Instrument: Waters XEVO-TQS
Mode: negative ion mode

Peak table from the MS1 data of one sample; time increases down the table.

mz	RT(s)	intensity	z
154.790	528	1.5e6	-
220.728	528	9.1e5	-
191.153	528	7.8e5	-
66.122	528	6.8e5	-
256.705	528	6.0e5	-
116.827	531	1.6e6	-
190.896	531	8.0e5	-
119.259	531	7.0e5	-
165.033	531	5.6e5	-
175.084	533	1.5e6	-
175.212	533	1.2e6	-
118.747	533	1.1e6	-
175.276	533	8.0e5	-
122.076	533	4.4e5	-
233.020	536	1.1e6	-
140.578	536	1.1e6	-
135.072	536	7.3e5	-
157.159	536	6.9e5	-
154.982	539	2.6e6	-
337.043	539	1.9e6	-
117.147	539	1.7e6	-
336.979	539	9.3e5	-
221.177	539	9.2e5	-
174.636	541	1.3e6	-
184.751	541	8.1e5	-
118.875	541	6.6e5	-
256.897	541	6.1e5	-
62.024	541	5.3e5	-
97.044	541	4.7e5	-
217.144	544	2.3e6	-
140.898	544	1.9e6	-
166.890	544	1.5e6	-
336.915	544	1.3e6	-
174.828	544	1.2e6	-
167.274	544	1.1e6	-
136.673	544	7.9e5	-
154.534	544	7.3e5	-
223.033	544	6.2e5	-
58.439	544	5.3e5	-
154.598	547	1.2e6	-
